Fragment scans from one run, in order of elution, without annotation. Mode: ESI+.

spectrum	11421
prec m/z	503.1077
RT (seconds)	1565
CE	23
mass  Int.
87.041  0.24
149.045  0.25
228.962  1.00
233.911  0.27
281.052  0.31
299.061  0.89
415.036  0.80
444.819  0.28
496.414  0.23

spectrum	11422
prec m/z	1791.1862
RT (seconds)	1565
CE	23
mass  Int.
154.688  0.81
159.382  0.79
197.124  1.00
252.829  0.92
269.788  0.96
353.516  0.94
1008.106  0.87
1471.999  0.99
1541.760  0.99

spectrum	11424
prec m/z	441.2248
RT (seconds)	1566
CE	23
mass  Int.
51.975  0.03
226.740  0.04
228.965  0.05
279.175  0.04
441.225  1.00

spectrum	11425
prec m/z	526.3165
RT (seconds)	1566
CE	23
mass  Int.
88.978  1.00
101.037  0.67
164.982  0.72
217.182  0.72
377.304  0.89
401.438  0.72
436.266  0.81
454.024  0.76
479.521  0.75
507.918  0.79

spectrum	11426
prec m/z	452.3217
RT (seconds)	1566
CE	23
mass  Int.
55.942  0.76
88.978  1.00
114.904  0.74
129.994  0.88
221.893  0.85
228.960  0.88

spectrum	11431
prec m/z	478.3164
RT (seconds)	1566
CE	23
mass  Int.
133.908  0.92
160.860  1.00
169.161  0.81
223.011  0.77
239.995  0.77
253.911  0.80
284.337  0.88
422.473  0.87
442.528  0.78
471.654  0.81

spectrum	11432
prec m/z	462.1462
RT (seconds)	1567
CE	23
mass  Int.
58.953  0.91
82.005  0.93
110.040  0.99
153.968  1.00

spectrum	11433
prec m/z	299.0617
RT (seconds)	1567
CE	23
mass  Int.
56.898  0.29
225.127  0.42
228.967  1.00

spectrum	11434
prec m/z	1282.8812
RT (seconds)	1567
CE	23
mass  Int.
202.089  1.00
504.538  0.54
833.543  0.62
1141.452  0.50

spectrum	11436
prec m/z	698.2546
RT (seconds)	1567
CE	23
mass  Int.
87.982  0.97
220.753  0.92
543.481  1.00
617.646  0.99

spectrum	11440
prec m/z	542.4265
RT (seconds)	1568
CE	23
mass  Int.
159.031  0.93
166.796  0.86
247.925  0.87
284.003  0.88
365.176  1.00
394.124  0.96
412.956  0.92

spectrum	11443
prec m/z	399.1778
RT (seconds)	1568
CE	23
mass  Int.
52.538  0.02
63.610  0.02
66.137  0.02
66.621  0.02
71.369  0.03
72.744  0.02
127.807  0.02
162.569  0.02
392.792  0.02
399.178  1.00

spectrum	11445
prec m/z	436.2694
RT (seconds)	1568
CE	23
mass  Int.
59.311  0.90
79.588  0.89
83.555  1.00
88.160  0.84
101.560  0.93
240.223  0.96
250.699  0.91
272.523  0.92
285.389  0.97
339.753  0.93

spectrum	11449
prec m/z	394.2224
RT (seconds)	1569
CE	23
mass  Int.
59.169  0.61
64.628  0.70
73.720  0.65
77.690  0.74
88.978  1.00
144.659  0.62
186.425  0.61
228.968  0.80
338.381  0.66

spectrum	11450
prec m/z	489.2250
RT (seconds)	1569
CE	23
mass  Int.
88.978  0.05
103.112  0.05
116.934  0.05
121.113  0.05
124.935  0.05
137.830  0.05
181.783  0.05
228.973  0.11
362.038  0.05
489.225  1.00

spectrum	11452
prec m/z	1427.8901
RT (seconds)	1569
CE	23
mass  Int.
158.824  0.95
408.825  0.97
1378.353  1.00
1416.068  0.99

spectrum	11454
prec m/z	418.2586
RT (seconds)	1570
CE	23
mass  Int.
54.047  0.78
56.965  0.83
88.978  0.78
92.084  0.80
228.968  1.00
320.050  0.83
367.014  0.80

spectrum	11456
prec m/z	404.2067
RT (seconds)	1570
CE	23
mass  Int.
53.926  0.25
75.924  0.21
88.978  0.44
205.804  0.30
228.971  1.00
261.849  0.27
330.923  0.31

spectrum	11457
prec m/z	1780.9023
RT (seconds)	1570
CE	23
mass  Int.
160.994  0.91
292.782  0.97
356.479  0.96
509.821  0.97
740.842  1.00

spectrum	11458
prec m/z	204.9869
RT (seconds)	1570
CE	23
mass  Int.
81.089  0.13
88.978  0.26
204.987  1.00

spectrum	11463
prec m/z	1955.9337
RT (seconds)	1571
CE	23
mass  Int.
182.161  0.94
206.921  0.87
254.308  0.95
326.668  0.87
383.537  1.00
400.513  0.98
823.559  0.98
902.253  1.00

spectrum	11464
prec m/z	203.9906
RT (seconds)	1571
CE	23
mass  Int.
76.042  0.12
137.049  0.13
138.166  0.11
179.086  0.12
203.991  1.00

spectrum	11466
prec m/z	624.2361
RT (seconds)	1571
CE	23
mass  Int.
202.089  1.00
228.966  0.55
259.180  0.53
313.186  0.56
480.443  0.63
544.822  0.62

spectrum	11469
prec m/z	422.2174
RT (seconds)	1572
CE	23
mass  Int.
85.081  0.63
110.050  0.71
133.143  0.62
228.967  1.00

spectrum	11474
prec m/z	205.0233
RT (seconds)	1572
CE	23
mass  Int.
69.011  0.08
88.978  0.13
205.023  1.00

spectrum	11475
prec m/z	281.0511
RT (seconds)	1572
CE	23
mass  Int.
52.601  0.56
60.700  0.57
65.362  0.55
85.491  0.50
104.985  0.44
123.501  0.44
136.277  0.50
212.486  0.45
215.630  0.49
281.051  1.00

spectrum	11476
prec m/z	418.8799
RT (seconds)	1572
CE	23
mass  Int.
77.013  1.00
82.007  0.84
240.179  0.83
296.322  0.79
329.728  0.88
380.014  0.91

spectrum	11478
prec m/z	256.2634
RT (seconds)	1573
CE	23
mass  Int.
118.091  0.01
256.263  1.00

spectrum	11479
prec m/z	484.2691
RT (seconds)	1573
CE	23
mass  Int.
268.944  0.30
420.268  0.32
439.348  0.27
449.121  0.30
484.275  1.00

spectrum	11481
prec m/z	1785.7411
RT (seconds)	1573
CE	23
mass  Int.
162.406  0.79
204.892  0.75
267.419  0.86
288.335  0.75
527.472  0.89
774.393  1.00
1053.515  0.90
1234.004  0.92

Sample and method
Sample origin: Homo sapiens
Instrument: Thermo Orbitrap Exploris 240
Study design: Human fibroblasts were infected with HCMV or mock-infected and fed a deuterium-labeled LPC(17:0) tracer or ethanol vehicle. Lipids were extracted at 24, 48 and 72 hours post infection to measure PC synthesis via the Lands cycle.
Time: 72 hours post infection
Treatment: mock infection
Strain: HFF-hTERT fibroblasts
Material: cultured fibroblast cells
Sample: infection status: Uninfected
Title: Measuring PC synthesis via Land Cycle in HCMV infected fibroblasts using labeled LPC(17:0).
